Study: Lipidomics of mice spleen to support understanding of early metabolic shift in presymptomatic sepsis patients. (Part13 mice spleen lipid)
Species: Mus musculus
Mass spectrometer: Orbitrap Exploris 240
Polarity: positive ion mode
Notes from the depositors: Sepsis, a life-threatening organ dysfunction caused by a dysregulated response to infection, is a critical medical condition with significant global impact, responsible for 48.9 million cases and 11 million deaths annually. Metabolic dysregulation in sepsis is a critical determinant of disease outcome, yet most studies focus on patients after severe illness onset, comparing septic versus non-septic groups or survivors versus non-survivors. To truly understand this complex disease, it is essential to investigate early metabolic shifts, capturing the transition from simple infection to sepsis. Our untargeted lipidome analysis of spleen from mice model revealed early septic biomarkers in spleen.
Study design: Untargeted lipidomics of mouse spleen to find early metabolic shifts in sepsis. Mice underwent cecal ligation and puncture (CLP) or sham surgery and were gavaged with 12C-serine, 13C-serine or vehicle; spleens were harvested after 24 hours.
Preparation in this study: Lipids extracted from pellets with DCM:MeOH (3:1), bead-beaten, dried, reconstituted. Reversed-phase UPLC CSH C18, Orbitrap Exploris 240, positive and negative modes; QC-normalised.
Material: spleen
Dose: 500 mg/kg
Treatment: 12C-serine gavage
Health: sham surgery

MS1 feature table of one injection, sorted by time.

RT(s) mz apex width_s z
355 792.552 2.7e5 7 -
357 760.512 4.6e5 7 1
358 804.226 4.0e5 6 1
358 783.110 3.5e5 6 1
358 745.154 1.8e5 5 -
359 818.240 2.6e5 6 1
359 593.158 1.7e6 6 1
359 790.212 1.1e6 6 1
359 671.243 3.1e5 7 -
359 692.523 3.0e5 7 1
362 972.164 1.7e5 6 1
365 300.145 3.6e5 78 -
365 730.245 3.3e5 4 -
365 685.187 2.1e6 5 -
365 686.186 1.5e6 6 -
365 687.185 1.2e6 7 1
365 595.136 1.2e6 5 -
365 828.551 9.0e5 5 -
365 596.137 8.4e5 5 -
365 723.143 6.8e5 5 1
365 732.244 2.5e5 3 -
366 389.397 2.6e5 77 -
367 867.264 6.3e5 7 -
368 818.213 1.7e6 8 1
368 891.276 2.0e6 7 -
368 864.266 1.7e6 7 -
368 738.508 1.1e6 6 -
368 227.022 6.9e5 8 -
368 213.065 6.5e5 6 -
368 212.810 5.1e5 6 -
368 297.082 5.0e5 3 -
369 359.029 1.7e6 6 -
369 212.566 1.2e6 5 -
369 429.089 1.0e6 5 -
369 212.816 9.5e5 6 -
369 835.230 7.0e5 6 -
370 877.262 2.2e6 8 -
370 857.202 1.7e6 6 1
370 268.978 1.4e6 8 -
370 445.120 1.3e6 8 -
